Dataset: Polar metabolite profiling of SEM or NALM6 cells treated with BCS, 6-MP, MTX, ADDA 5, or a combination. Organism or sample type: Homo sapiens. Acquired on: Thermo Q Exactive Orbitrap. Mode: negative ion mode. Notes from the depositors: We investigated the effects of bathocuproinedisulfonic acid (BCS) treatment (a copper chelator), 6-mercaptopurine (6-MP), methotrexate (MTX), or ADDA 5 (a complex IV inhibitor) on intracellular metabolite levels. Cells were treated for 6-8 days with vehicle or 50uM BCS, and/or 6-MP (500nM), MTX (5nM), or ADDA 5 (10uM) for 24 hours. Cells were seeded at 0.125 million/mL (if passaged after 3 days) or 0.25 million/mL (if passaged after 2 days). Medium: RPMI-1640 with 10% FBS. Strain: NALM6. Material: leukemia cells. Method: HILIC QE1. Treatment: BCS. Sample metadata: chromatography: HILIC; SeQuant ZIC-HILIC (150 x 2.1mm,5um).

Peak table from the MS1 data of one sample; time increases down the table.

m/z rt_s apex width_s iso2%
346.047 295 1.2e6 6 -
261.949 295 1.2e6 6 -
122.025 295 1.2e6 18 -
277.996 295 1.2e6 4 -
378.971 295 1.2e6 4 -
321.986 295 1.0e6 4 -
201.982 295 1.0e6 13 -
306.020 295 1.0e6 13 -
168.013 295 1.0e6 26 -
233.972 295 9.9e5 5 -
343.967 295 9.0e5 3 -
198.004 295 7.9e5 35 -
161.036 295 7.7e5 5 -
245.048 295 7.4e5 8 -
229.083 295 7.3e5 13 -
395.995 295 7.3e5 6 -
200.998 295 7.2e5 48 -
814.919 295 7.2e5 13 -
316.040 295 7.0e5 4 -
166.015 295 7.0e5 50 -
294.994 295 7.0e5 4 -
283.265 295 6.7e5 14 -
289.038 295 6.7e5 13 -
277.961 295 6.7e5 6 -
140.035 295 6.4e5 34 -
171.030 295 6.2e5 13 -
395.182 295 6.2e5 3 -
373.023 295 6.1e5 3 -
201.041 295 6.1e5 6 -
365.975 295 5.8e5 5 -
213.060 295 5.6e5 19 -
432.922 295 5.5e5 4 -
234.034 295 5.5e5 13 -
113.025 295 5.3e5 24 -
777.955 295 5.3e5 5 -
390.039 295 5.2e5 4 -
458.903 295 5.1e5 9 -
157.123 295 5.0e5 11 -
156.030 295 4.9e5 8 -
449.075 295 4.9e5 8 -
